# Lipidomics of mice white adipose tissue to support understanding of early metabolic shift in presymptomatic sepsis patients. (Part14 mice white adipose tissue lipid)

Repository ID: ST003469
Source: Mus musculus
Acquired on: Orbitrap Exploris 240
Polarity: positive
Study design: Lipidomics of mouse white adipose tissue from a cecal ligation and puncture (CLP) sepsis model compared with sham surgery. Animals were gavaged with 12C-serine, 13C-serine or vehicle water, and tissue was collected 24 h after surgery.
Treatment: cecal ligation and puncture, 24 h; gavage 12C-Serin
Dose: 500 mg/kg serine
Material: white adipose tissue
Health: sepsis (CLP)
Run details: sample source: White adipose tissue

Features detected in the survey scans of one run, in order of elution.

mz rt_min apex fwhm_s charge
335.133 0.84 3.9e5 4 1
472.307 0.85 9.1e5 3 1
399.217 0.85 3.8e5 3 1
755.469 0.85 3.1e5 5 1
253.180 0.85 2.9e5 4 -
288.253 0.86 3.9e5 3 -
209.154 0.86 3.0e5 5 -
329.154 0.86 2.6e5 3 -
521.657 0.86 2.3e5 4 -
209.096 0.86 2.3e5 3 -
288.290 0.87 1.4e6 6 1
533.285 0.87 6.1e5 4 1
578.040 0.87 5.2e5 10 1
304.300 0.87 4.7e5 5 1
307.032 0.87 4.4e5 4 -
460.197 0.87 4.3e5 4 1
477.223 0.87 3.1e5 4 -
836.594 0.87 2.3e5 4 1
427.314 0.87 2.1e5 4 2
470.290 0.88 2.8e6 3 1
567.364 0.88 1.2e6 4 1
397.201 0.88 9.2e5 3 1
224.063 0.88 7.3e5 3 1
414.227 0.88 7.3e5 3 1
748.542 0.88 7.2e5 5 1
792.568 0.88 4.6e5 5 1
339.153 0.88 3.8e5 7 1
283.126 0.88 3.3e5 5 1
641.396 0.88 2.9e5 5 1
442.258 0.88 2.4e5 4 -
399.045 0.88 2.4e5 3 1
371.198 0.88 2.1e5 3 -
353.049 0.88 2.0e5 3 -
848.516 0.88 2.0e5 7 1
433.178 0.90 2.5e6 3 1
297.082 0.90 1.6e6 4 -
299.062 0.90 1.2e6 5 1
704.516 0.90 1.1e6 5 1
225.043 0.90 8.9e5 3 -
337.075 0.90 5.4e5 4 1
450.204 0.90 5.3e5 3 1
225.060 0.90 5.0e5 4 -
430.259 0.90 3.9e5 3 1
251.128 0.90 3.7e5 3 -
281.051 0.90 3.6e5 6 1
867.057 0.90 3.4e5 9 -
298.082 0.90 3.4e5 4 -
516.332 0.90 3.1e5 3 1
530.348 0.90 2.9e5 5 1
427.265 0.90 2.7e5 5 -
492.252 0.90 2.6e5 3 -
331.217 0.90 2.6e5 4 1
299.078 0.90 2.5e5 4 -
552.353 0.90 2.2e5 4 -
227.022 0.90 2.2e5 4 -
315.093 0.90 2.0e5 3 -
266.150 0.91 2.9e6 3 1
210.087 0.91 2.6e6 3 1
478.236 0.91 5.9e5 3 1
578.374 0.91 5.2e5 9 3
458.290 0.91 3.0e5 4 -
263.121 0.91 3.0e5 4 -
313.083 0.91 2.9e5 4 -
660.489 0.92 1.3e6 5 1
255.159 0.92 7.5e5 3 -
297.206 0.92 5.2e5 3 -
370.295 0.92 5.0e5 3 1
265.079 0.92 3.9e5 4 1
314.232 0.92 2.8e5 3 1
478.322 0.92 2.0e5 4 -
616.463 0.93 1.4e6 5 1
381.254 0.93 2.2e5 3 -
388.212 0.93 2.1e5 3 -
365.136 0.93 2.1e5 3 -
572.437 0.94 1.6e6 5 1
350.173 0.94 5.4e5 3 1
528.411 0.95 1.6e6 5 1
456.335 0.95 2.4e5 6 2
384.192 0.95 2.2e5 4 1
484.385 0.97 1.5e6 5 1
806.583 0.97 5.3e5 5 1
850.609 0.97 2.8e5 5 1
434.322 0.97 2.6e5 4 2
440.358 0.98 1.3e6 9 -
302.305 0.98 9.1e5 3 1
360.275 0.98 2.0e5 5 1
762.558 0.99 8.4e5 5 1
503.114 0.99 4.6e5 5 1
718.531 1.01 1.1e6 5 1
309.242 1.01 2.7e5 5 1
674.505 1.02 1.4e6 5 1
850.542 1.02 8.5e5 7 1
442.295 1.02 8.2e5 3 1
425.775 1.02 4.2e5 7 2
372.311 1.02 4.2e5 5 1
633.352 1.02 3.9e5 4 1
369.206 1.02 3.8e5 3 1
305.168 1.02 3.5e5 3 -
285.161 1.03 3.8e5 3 -
229.099 1.03 3.0e5 3 -
349.235 1.03 2.3e5 5 -
630.479 1.04 1.5e6 5 1
781.982 1.04 4.4e5 7 2
521.657 1.04 2.7e5 6 3
301.141 1.04 2.5e5 3 -
586.453 1.05 1.8e6 5 1
544.340 1.05 5.4e5 4 1
298.274 1.05 4.4e5 5 1
355.203 1.05 3.9e5 3 -
398.326 1.05 3.3e5 4 -
277.216 1.05 2.9e5 9 -
672.767 1.05 2.7e5 8 -
526.293 1.05 2.3e5 3 -
355.284 1.06 1.1e6 5 1
228.268 1.06 2.5e5 4 -
446.384 1.06 2.1e5 12 -
441.361 1.07 3.8e5 9 -
864.625 1.07 2.2e5 5 -
542.426 1.08 2.0e6 5 1
227.022 1.08 1.7e6 3 -
248.059 1.08 1.5e6 3 -
282.050 1.08 1.3e6 3 -
207.032 1.08 8.9e5 3 -
226.042 1.08 8.6e5 3 -
406.138 1.08 7.0e5 3 -
227.040 1.08 7.0e5 3 -
341.109 1.08 6.8e5 3 1
322.078 1.08 5.7e5 3 -
302.058 1.08 5.5e5 3 -
283.031 1.08 5.2e5 3 1
250.038 1.08 4.9e5 3 -
229.001 1.08 4.2e5 3 -
393.106 1.08 3.9e5 3 -
369.199 1.08 3.7e5 3 -
407.139 1.08 3.6e5 3 -
301.076 1.08 3.3e5 3 -
478.177 1.08 2.3e5 5 -
810.556 1.08 2.3e5 4 -
375.096 1.08 2.3e5 3 -
202.078 1.09 2.1e6 4 1
498.400 1.09 2.0e6 5 1
396.332 1.09 1.3e6 4 1
283.047 1.09 8.7e5 4 1
554.288 1.09 8.1e5 3 -
448.186 1.09 7.2e5 3 1
379.306 1.09 4.9e5 4 -
203.086 1.09 4.7e5 4 -
549.045 1.09 3.6e5 4 -
473.065 1.09 2.8e5 5 -
766.531 1.09 2.8e5 3 -
572.335 1.09 2.5e5 3 -
452.395 1.09 2.4e5 3 1
455.101 1.09 2.4e5 3 -
820.600 1.09 2.4e5 5 1
228.022 1.09 2.3e5 4 -
249.058 1.09 2.1e5 3 -
504.827 1.09 2.0e5 8 -
672.435 1.09 2.0e5 8 -
229.019 1.09 2.0e5 3 -
233.190 1.10 6.2e5 4 -
420.154 1.10 5.7e5 4 1
502.293 1.10 3.9e5 3 -
476.338 1.10 3.5e5 3 -
380.337 1.10 2.9e5 4 -
454.374 1.12 1.7e6 5 1
335.279 1.12 1.2e6 4 1
620.358 1.12 1.1e6 5 1
564.296 1.12 8.4e5 5 1
352.306 1.12 5.3e5 4 -
776.573 1.12 3.8e5 5 -
592.327 1.12 3.3e5 3 -
408.368 1.12 2.5e5 5 -
547.269 1.12 2.0e5 4 -
316.321 1.13 5.5e5 4 -
732.547 1.13 5.5e5 5 1
353.188 1.13 2.3e5 3 -
673.101 1.13 2.2e5 8 -
722.505 1.13 2.2e5 3 -
332.331 1.13 2.1e5 4 -
410.348 1.14 1.4e6 5 1
291.253 1.14 7.7e5 3 1
424.342 1.14 6.3e5 3 1
688.521 1.14 5.6e5 6 1
393.321 1.14 3.6e5 5 -
476.322 1.14 3.5e5 3 -
678.479 1.14 3.0e5 3 1
403.233 1.14 2.9e5 3 -
448.290 1.14 2.5e5 3 -
478.293 1.14 2.2e5 3 -
384.347 1.14 2.0e5 3 -
530.288 1.15 1.2e6 3 1
291.232 1.15 3.5e5 4 1
425.215 1.15 3.0e5 3 -
634.453 1.16 2.6e5 4 1
307.227 1.16 2.1e5 4 -
349.295 1.17 9.0e5 5 1
644.494 1.17 6.4e5 5 1
366.321 1.17 5.2e5 5 1
418.353 1.18 3.9e5 6 1
590.427 1.18 3.1e5 5 1
395.277 1.18 3.0e5 6 1
373.295 1.18 2.1e5 7 -
600.468 1.19 6.4e5 5 1
305.269 1.19 4.6e5 5 1
546.400 1.20 3.8e5 4 1
556.442 1.21 6.7e5 5 1
512.416 1.24 6.2e5 7 1
502.374 1.24 5.6e5 4 1
356.389 1.24 5.1e5 3 1
326.378 1.24 2.2e5 3 1
521.118 1.25 2.9e5 4 1
458.348 1.26 1.1e6 5 1
776.573 1.26 2.4e5 4 1
281.295 1.26 2.1e5 3 -
468.390 1.27 6.4e5 7 1
359.125 1.27 2.0e5 7 -
746.563 1.27 2.0e5 10 1
732.547 1.28 3.3e5 4 1
414.321 1.29 1.6e6 4 1
397.295 1.29 7.6e5 4 1
702.537 1.29 2.8e5 10 1
442.353 1.29 2.6e5 4 1
284.331 1.30 9.5e5 4 1
417.336 1.30 6.0e5 4 1
426.358 1.31 8.6e5 4 1
227.128 1.31 8.0e5 4 1
398.326 1.31 5.4e5 4 1
688.521 1.31 4.5e5 4 1
353.269 1.31 3.6e5 4 1
375.251 1.31 2.1e5 4 -
370.295 1.32 2.5e6 4 1
333.240 1.32 3.9e5 4 1
293.248 1.33 1.5e6 4 1
400.342 1.33 1.3e6 4 1
298.347 1.33 6.5e5 3 1
644.495 1.33 5.5e5 4 1
363.311 1.33 3.5e5 6 1
380.337 1.33 2.3e5 7 1
291.232 1.33 2.3e5 5 1
528.391 1.33 2.0e5 3 -
309.242 1.35 1.3e6 7 1
331.224 1.35 8.4e5 5 1
277.216 1.35 5.1e5 6 1
692.583 1.35 4.7e5 4 1
377.230 1.35 3.6e5 4 1
326.269 1.35 2.9e5 4 1
354.300 1.35 2.0e5 5 1
600.468 1.36 7.2e5 3 1
447.099 1.36 2.7e5 3 1
482.136 1.36 2.1e5 4 1
496.340 1.37 2.4e6 5 1
557.445 1.38 2.4e5 3 -
494.136 1.39 4.2e5 3 -
286.310 1.39 2.6e5 3 -
449.079 1.40 1.8e6 3 1
431.068 1.40 1.2e6 3 1
466.105 1.40 5.5e5 2 -
471.061 1.40 4.8e5 3 -
415.037 1.40 2.9e5 3 -
426.358 1.41 1.2e6 5 -
219.174 1.41 6.2e5 4 -
402.357 1.41 4.6e5 2 -
270.315 1.42 1.3e6 4 -
512.416 1.42 1.1e6 5 -
227.450 1.42 7.2e5 4 -
248.059 1.43 2.9e6 4 -
207.033 1.43 2.5e6 3 -
449.115 1.43 2.2e6 3 -
226.042 1.43 2.0e6 3 -
341.108 1.43 1.6e6 4 -
528.393 1.43 1.5e6 3 -
283.047 1.43 1.5e6 4 -
229.001 1.43 1.2e6 3 -
227.040 1.43 1.2e6 5 -
322.077 1.43 1.2e6 3 -
623.063 1.43 8.8e5 4 -
570.458 1.43 8.1e5 10 -
552.019 1.43 7.0e5 5 -
241.074 1.43 6.6e5 5 -
552.196 1.43 6.1e5 5 -
359.028 1.43 5.7e5 4 -
209.011 1.43 5.5e5 3 -
228.021 1.43 4.4e5 5 -
388.254 1.43 3.8e5 8 -
203.086 1.45 2.0e6 4 -
468.390 1.45 1.7e6 5 -
375.096 1.45 1.7e6 3 -
283.031 1.45 1.6e6 3 -
250.038 1.45 1.2e6 4 -
462.147 1.45 1.1e6 3 -
285.010 1.45 4.9e5 5 -
249.058 1.45 4.6e5 3 -
256.300 1.46 2.8e6 4 1
531.274 1.46 2.8e6 4 1
548.301 1.46 1.2e6 5 -
489.107 1.46 5.1e5 5 -
489.128 1.46 4.9e5 5 -
576.332 1.47 4.6e5 3 -
524.164 1.47 4.5e5 5 -
526.431 1.48 8.7e5 9 1
424.363 1.49 1.3e6 5 -
487.352 1.50 1.2e6 4 1
846.452 1.51 2.4e5 3 -
480.308 1.51 2.2e5 3 -
482.405 1.52 1.0e6 11 -
363.310 1.52 8.2e5 3 1
380.337 1.52 6.1e5 3 1
387.205 1.52 3.8e5 4 -
523.097 1.53 2.8e6 3 1
540.124 1.53 1.9e6 3 1
505.086 1.53 9.4e5 4 1
324.290 1.53 9.0e5 3 1
568.155 1.53 7.2e5 4 1
686.574 1.53 5.7e5 3 1
431.068 1.53 5.4e5 4 1
436.400 1.53 2.5e5 4 -
311.258 1.53 2.4e5 9 -
561.053 1.54 2.5e5 4 1
545.079 1.54 2.1e5 3 1
344.352 1.54 2.0e5 3 -
412.379 1.55 1.2e6 4 1
214.918 1.55 2.3e5 30 -
438.379 1.56 9.6e5 12 1
319.284 1.56 7.6e5 4 1
558.134 1.58 3.1e5 4 1
336.311 1.58 2.1e5 4 1
710.395 1.59 2.4e6 3 1
682.363 1.59 1.0e6 3 1
373.080 1.59 6.2e5 3 1
696.380 1.59 4.8e5 3 1
595.137 1.59 3.3e5 4 1
710.777 1.59 2.0e5 7 -
637.305 1.60 1.2e6 3 1
394.353 1.60 5.0e5 11 1
377.326 1.60 5.0e5 11 1
333.300 1.64 4.6e5 11 1
438.395 1.65 2.4e5 3 1
532.421 1.69 6.4e5 5 1
441.321 1.69 5.4e5 4 1
504.390 1.69 5.3e5 4 1
381.300 1.69 4.1e5 4 1
476.358 1.69 3.7e5 4 1
481.314 1.69 3.5e5 4 1
219.174 1.71 2.7e5 9 -
354.337 1.72 2.3e5 4 1
505.087 1.73 9.4e5 5 1
523.097 1.73 9.4e5 6 1
540.124 1.73 8.3e5 4 1
568.155 1.73 4.9e5 4 1
429.089 1.73 2.3e5 9 1
462.313 1.76 7.2e5 4 1
389.224 1.76 2.3e5 4 1
434.282 1.76 2.0e5 4 1
464.410 1.81 1.4e6 4 1
650.439 1.81 2.7e5 9 -
521.118 1.84 5.1e5 5 1
716.552 1.84 2.4e5 4 1
373.081 1.84 2.1e5 5 1
300.290 1.85 9.7e5 3 1
630.172 1.88 3.3e5 5 1
584.188 1.88 3.1e5 4 1
672.525 1.88 2.9e5 5 1
658.205 1.88 2.1e5 5 1
540.124 1.89 8.7e5 3 1
505.087 1.89 6.8e5 5 1
582.171 1.89 2.1e5 4 1
392.201 1.89 2.0e5 4 1
568.156 1.90 5.6e5 4 1
428.374 1.90 2.3e5 5 1
448.415 1.90 2.1e5 4 1
628.500 1.92 3.8e5 4 1
450.379 1.93 3.0e5 4 1
369.384 1.93 2.4e5 5 1
524.371 1.94 2.2e6 5 1
387.311 1.94 6.5e5 4 1
427.303 1.94 5.7e5 4 1
584.473 1.96 4.1e5 3 -
314.342 1.97 3.1e5 3 -
523.097 1.99 1.9e6 3 -
326.305 1.99 1.2e6 3 -
300.145 1.99 3.3e5 31 -
224.063 2.02 2.6e6 5 -
227.022 2.02 2.4e6 5 -
267.000 2.02 1.6e6 5 -
504.108 2.02 1.4e6 5 -
227.449 2.02 1.1e6 4 -
600.219 2.02 8.3e5 5 -
225.061 2.03 2.9e6 5 -
503.107 2.03 2.2e6 5 -
285.010 2.03 2.2e6 3 -
248.059 2.03 2.0e6 5 -
268.978 2.03 1.5e6 4 -
207.033 2.03 1.4e6 5 -
536.165 2.04 1.4e6 5 -
581.188 2.04 1.2e6 6 -
574.431 2.06 2.2e6 4 1
523.324 2.06 1.3e6 3 -
546.400 2.07 2.2e6 3 -
224.128 2.08 9.1e5 9 -
540.123 2.11 6.8e5 3 1
